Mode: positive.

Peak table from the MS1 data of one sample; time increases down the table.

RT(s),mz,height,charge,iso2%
162,141.959,4.2e1,-,-
162,114.970,1.3e1,-,-
162,202.108,5.4e1,-,-
162,130.965,4.8e1,-,-
162,184.095,1.6e1,-,-
162,120.076,1.6e1,-,-
162,112.014,9.8e0,-,-
163,242.099,5.5e1,-,-
163,319.044,2.0e1,-,-
163,156.976,1.3e1,-,-
164,173.127,3.0e1,-,-
164,201.124,3.1e1,-,-
164,132.104,2.0e1,-,-
164,159.965,1.1e1,-,-
165,186.958,3.4e1,-,-
166,158.083,2.5e1,-,-
166,102.010,9.1e0,-,-
166,516.231,2.9e1,-,-
166,130.009,1.0e1,-,-
167,159.031,3.5e1,-,-
167,422.168,2.6e1,-,-
167,157.132,1.6e1,-,-
167,242.152,4.1e1,-,-
167,316.184,1.3e1,-,-
168,260.161,5.3e1,-,-
168,516.221,2.9e1,-,-
168,112.958,1.5e1,-,-
170,145.932,1.6e1,-,-
170,138.058,1.4e1,-,-
170,114.969,1.1e1,-,-
171,141.962,3.6e1,-,-
171,159.030,3.1e1,-,-
171,132.102,4.6e1,-,-
171,254.081,2.1e1,-,-
172,199.061,2.2e1,-,-
173,143.115,2.5e1,-,-
173,111.976,1.0e1,-,-
176,135.102,2.5e1,-,-
176,342.215,2.6e1,-,-
177,319.135,4.9e1,-,-
177,116.072,1.2e1,-,-
177,168.067,2.5e1,-,-
177,112.013,1.0e1,-,-
178,332.223,3.4e1,-,-
178,102.017,1.0e1,-,-
179,186.959,3.0e1,-,-
179,358.183,1.3e1,-,-
179,113.965,5.9e1,-,-
179,405.231,1.2e1,-,-
180,158.002,3.0e1,-,-
180,115.967,1.5e1,-,-
180,102.011,1.2e1,-,-
181,146.061,2.7e1,-,-
183,130.966,5.9e1,-,-
183,145.926,1.6e1,-,-
184,111.979,1.2e1,-,-
186,331.199,1.9e1,-,-
186,460.248,1.2e1,-,-
187,112.016,1.3e1,-,-
187,132.108,1.1e1,-,-
188,230.162,1.8e1,-,-
188,265.151,4.6e1,-,-
188,128.953,4.4e1,-,-
189,701.141,2.1e1,-,-
189,145.931,1.5e1,-,-
191,113.966,4.9e1,-,-
191,128.949,4.3e1,-,-
192,130.062,2.2e1,-,-
192,166.083,1.5e1,-,-
192,159.091,3.0e1,-,-
193,140.043,1.8e1,-,-
194,304.185,1.9e1,-,-
194,295.166,3.3e1,-,-
194,406.140,2.7e1,-,-
194,376.162,2.7e1,-,-
195,787.172,2.4e1,-,-
195,237.121,6.1e1,-,-
195,186.953,2.4e1,-,-
195,159.970,1.1e1,-,-
197,727.204,3.1e1,-,-
197,141.959,4.3e1,-,-
198,338.085,6.1e1,-,-
198,110.018,1.3e1,-,-
199,374.227,2.6e1,-,-
199,166.085,1.0e1,-,-
200,158.005,2.3e1,-,-
200,205.087,1.0e1,-,-
200,128.952,4.8e1,-,-
200,111.019,2.7e1,-,-
200,389.219,1.1e1,-,-
201,604.189,2.6e1,-,-
201,112.017,1.0e1,-,-
201,558.297,1.9e1,-,-
201,102.020,1.2e1,-,-
201,159.961,1.2e1,-,-
203,599.156,5.0e1,-,-
203,346.231,2.5e1,-,-
203,563.130,1.2e1,-,-
203,316.182,2.0e1,-,-
204,111.981,1.5e1,-,-
205,141.958,4.1e1,-,-
205,339.088,1.5e1,-,-
205,568.100,1.4e1,-,-
205,182.981,1.1e1,-,-
208,145.929,1.5e1,-,-
209,130.967,5.2e1,-,-
209,693.066,4.8e1,-,-
209,265.155,3.3e1,-,-
209,447.244,1.4e1,-,-
209,110.021,1.3e1,-,-
209,788.220,1.2e1,-,-
209,186.962,3.1e1,-,-
209,116.073,1.0e1,-,-
210,581.148,1.1e1,-,-
210,583.167,3.0e1,-,-
210,278.197,1.3e1,-,-
211,111.983,1.6e1,-,-
212,111.022,2.7e1,-,-
212,156.967,1.1e1,-,-
212,130.010,1.1e1,-,-
213,117.091,5.3e1,-,-
213,154.989,9.8e0,-,-
214,115.966,1.3e1,-,-
214,413.052,1.0e1,-,-
215,114.971,1.4e1,-,-
215,110.022,1.0e1,-,-
216,112.018,1.3e1,-,-
217,681.063,2.1e1,-,-
217,338.545,1.9e1,-,-
217,634.552,2.0e1,-,-
218,436.168,5.2e1,-,-
218,158.007,2.5e1,-,-
218,366.199,1.0e1,-,-
219,171.996,1.0e1,-,-
219,368.110,2.5e1,-,-
220,468.029,2.8e1,-,-
220,382.242,2.1e1,-,-
220,169.977,1.1e1,-,-
221,449.111,6.1e1,-,-
221,444.210,5.1e1,-,-
221,727.194,3.7e1,-,-
221,450.095,1.5e1,-,-
221,565.148,1.3e1,-,-
221,391.103,1.3e1,-,-
221,293.120,2.9e1,-,-
222,141.960,3.9e1,-,-
222,145.931,1.5e1,-,-
223,744.221,2.4e1,-,-
224,743.202,5.9e1,-,-
224,158.003,2.8e1,-,-
224,111.019,3.5e1,-,-
224,186.957,3.1e1,-,-
225,111.982,1.2e1,-,-
225,114.975,1.6e1,-,-
226,667.842,3.7e1,-,-
226,154.991,1.3e1,-,-
226,112.015,1.3e1,-,-
226,409.188,3.2e1,-,-
228,318.038,2.5e1,-,-
228,600.607,1.3e1,-,-
228,924.637,2.5e1,-,-
228,1164.304,2.4e1,-,-
228,1184.282,2.3e1,-,-
228,651.093,1.6e1,-,-
229,724.067,2.5e1,-,-
229,1246.209,2.3e1,-,-
229,607.101,1.5e1,-,-
229,115.962,1.0e1,-,-
229,603.130,5.6e1,-,-
229,675.087,2.4e1,-,-
229,925.656,1.1e1,-,-
230,141.956,2.6e1,-,-
230,629.131,1.2e1,-,-
231,727.207,5.8e1,-,-
231,177.058,2.3e1,-,-
231,409.178,3.9e1,-,-
231,158.003,2.6e1,-,-
232,635.072,5.0e1,-,-
232,112.021,1.1e1,-,-
232,440.112,2.8e1,-,-
232,359.234,1.6e1,-,-
232,143.956,9.1e0,-,-
233,601.110,2.2e1,-,-
233,600.600,1.9e1,-,-
234,263.143,1.1e1,-,-
234,115.966,1.0e1,-,-
234,587.132,3.9e1,-,-
235,723.082,5.9e1,-,-
235,182.965,1.0e1,-,-
236,1221.294,5.7e1,-,-
236,141.962,4.2e1,-,-
236,1277.218,2.0e1,-,-
236,627.149,3.8e1,-,-
236,659.138,1.4e1,-,-
237,333.035,3.3e1,-,-
238,111.022,2.9e1,-,-
238,325.138,4.6e1,-,-
238,102.015,1.2e1,-,-
239,757.218,3.7e1,-,-
239,186.959,2.7e1,-,-
239,111.981,1.5e1,-,-
241,582.146,3.9e1,-,-
241,115.970,1.3e1,-,-
242,442.132,4.2e1,-,-
242,559.287,1.1e1,-,-
243,111.985,1.4e1,-,-
243,330.549,3.6e1,-,-
243,416.229,2.9e1,-,-
243,111.023,2.6e1,-,-
244,591.605,4.9e1,-,-
244,665.073,4.8e1,-,-
244,558.050,1.1e1,-,-
244,1746.357,5.6e1,-,-
244,452.220,4.5e1,-,-
244,445.113,4.3e1,-,-
244,603.099,2.9e1,-,-
244,1186.217,2.2e1,-,-
245,115.966,9.1e0,-,-
245,1520.277,4.2e1,-,-
247,293.070,3.8e1,-,-
247,841.082,2.2e1,-,-
248,431.102,5.5e1,-,-
248,757.212,4.2e1,-,-
248,481.104,1.7e1,-,-
249,773.182,3.0e1,-,-
250,1182.189,6.1e1,-,-
250,610.255,5.6e1,-,-
250,1183.226,5.4e1,-,-
250,587.134,5.3e1,-,-
250,569.169,2.8e1,-,-
250,659.086,2.1e1,-,-
250,1151.275,1.7e1,-,-
250,618.573,1.5e1,-,-
250,593.599,1.5e1,-,-
251,619.068,5.3e1,-,-
251,592.103,5.3e1,-,-
251,664.062,4.1e1,-,-
251,593.127,2.9e1,-,-
251,593.117,3.3e1,-,-
251,665.079,3.0e1,-,-
251,182.978,1.0e1,-,-
252,111.975,1.4e1,-,-
252,375.122,1.4e1,-,-
252,159.101,4.8e1,-,-
253,598.175,5.8e1,-,-
254,577.142,3.6e1,-,-
254,177.056,2.7e1,-,-
254,619.084,2.2e1,-,-
254,102.011,1.5e1,-,-
254,130.970,4.8e1,-,-
255,592.249,1.8e1,-,-
255,128.952,4.2e1,-,-
256,611.169,4.6e1,-,-
256,111.984,1.5e1,-,-
257,593.153,2.4e1,-,-
257,445.252,1.3e1,-,-
257,449.109,4.4e1,-,-
258,346.231,3.4e1,-,-
258,159.969,1.1e1,-,-
259,325.041,2.7e1,-,-
260,279.170,6.1e1,-,-
260,186.960,3.9e1,-,-
260,111.020,3.5e1,-,-
261,612.153,1.6e1,-,-
261,171.992,1.0e1,-,-
261,114.970,1.2e1,-,-
262,141.960,3.6e1,-,-
262,111.019,3.3e1,-,-
262,112.016,1.3e1,-,-
263,111.982,1.7e1,-,-
264,542.206,3.0e1,-,-
264,147.047,1.6e1,-,-
264,755.177,3.4e1,-,-
264,1434.264,1.7e1,-,-
265,803.177,1.7e1,-,-
265,373.244,5.9e1,-,-
265,840.119,5.6e1,-,-
265,647.155,4.9e1,-,-
265,340.045,3.2e1,-,-
265,665.077,1.8e1,-,-
266,841.125,5.9e1,-,-
266,1303.251,5.2e1,1,-
266,235.183,3.3e1,-,-
266,786.202,3.9e1,-,-
266,111.023,2.8e1,-,-
266,809.207,2.0e1,-,-
266,320.083,1.9e1,-,-
266,652.134,1.5e1,-,-
266,821.192,1.4e1,-,-
267,177.059,1.5e1,-,-
268,141.963,3.4e1,-,-
268,130.010,1.3e1,-,-
269,113.963,6.1e1,-,-
270,186.959,3.0e1,-,-
271,360.213,3.0e1,-,-
271,115.966,1.6e1,-,-
272,113.965,6.0e1,-,-
272,579.164,4.9e1,-,-
272,566.167,1.8e1,-,-
272,156.976,9.1e0,-,-
273,130.967,5.1e1,-,-
273,686.163,3.7e1,-,-
273,699.134,2.6e1,-,-
273,597.152,2.0e1,-,-
273,112.019,1.7e1,-,-
273,110.019,1.4e1,-,-
274,111.019,4.2e1,-,-
275,128.953,5.6e1,-,-
275,577.154,3.9e1,-,-
276,111.984,2.1e1,-,-
276,579.161,3.5e1,-,-
276,158.001,2.8e1,-,-
276,580.180,1.4e1,-,-
276,171.993,1.0e1,-,-
277,356.227,2.6e1,-,-
277,461.763,1.4e1,-,-
277,130.966,4.8e1,-,-
277,112.017,1.3e1,-,-
278,581.146,4.2e1,-,-
278,370.242,3.0e1,-,-
278,163.128,3.0e1,-,-
278,145.938,9.7e0,-,-
279,158.005,2.7e1,-,-
279,235.181,1.3e1,-,-
279,102.009,1.2e1,-,-
280,670.170,5.6e1,-,-
280,625.163,3.2e1,-,-
280,369.127,2.7e1,-,-
281,788.207,5.4e1,-,-
282,148.049,4.9e1,-,-
282,540.242,4.8e1,-,-
283,577.143,5.4e1,-,-
284,736.414,2.4e1,-,-
284,371.143,1.5e1,-,-
284,100.509,1.1e1,-,-
285,831.232,4.9e1,1,-
286,344.256,4.9e1,-,-
286,341.133,1.9e1,-,-
286,169.979,1.3e1,-,-
287,479.108,4.2e1,-,-
287,141.960,4.6e1,-,-
287,102.019,1.1e1,-,-
288,341.140,1.4e1,-,-
288,171.990,9.8e0,-,-
288,158.007,2.8e1,-,-
288,169.981,1.4e1,-,-
288,130.011,1.2e1,-,-
289,186.957,3.4e1,-,-
289,596.170,2.7e1,-,-
289,787.235,1.7e1,-,-
289,113.966,5.7e1,-,-
289,128.950,4.4e1,-,-
289,186.960,3.4e1,-,-
289,141.955,2.8e1,-,-
290,578.157,2.0e1,-,-
290,155.001,1.0e1,-,-
291,1601.427,5.8e1,-,-
291,1655.344,4.4e1,-,-
291,834.198,2.6e1,-,-
292,374.999,5.3e1,-,-
292,165.059,4.3e1,-,-
292,195.065,3.5e1,-,-
292,1625.343,3.3e1,-,-
293,1594.317,5.2e1,1,61
293,793.186,6.2e1,-,-
293,1542.409,3.9e1,-,-
293,211.135,3.5e1,-,-
293,565.143,2.6e1,-,-
294,479.110,1.9e1,-,-
294,413.569,1.6e1,-,-
294,785.175,2.6e1,-,-
294,625.293,1.9e1,-,-
295,625.180,3.4e1,-,-
296,706.315,1.8e1,-,-
297,366.202,4.1e1,-,-
297,145.927,1.1e1,-,-
298,581.150,3.4e1,-,-
298,158.005,3.0e1,-,-
299,331.151,6.0e1,-,-
299,495.137,5.9e1,-,-
299,394.195,2.6e1,-,-
299,115.964,1.4e1,-,-
299,325.106,2.2e1,-,-
299,596.165,2.1e1,-,-
299,343.109,1.7e1,-,-
299,171.997,1.2e1,-,-
300,110.017,1.4e1,-,-
301,570.306,2.7e1,-,-
301,100.512,1.2e1,-,-
302,128.952,5.1e1,-,-
302,102.009,9.1e0,-,-
302,738.104,1.8e1,-,-
303,596.288,3.0e1,-,-
303,145.926,1.4e1,-,-
304,596.159,1.8e1,-,-
304,112.017,1.8e1,-,-
305,589.180,5.5e1,-,-
305,533.159,1.1e1,-,-
306,689.201,2.2e1,-,-
306,114.969,1.0e1,-,-
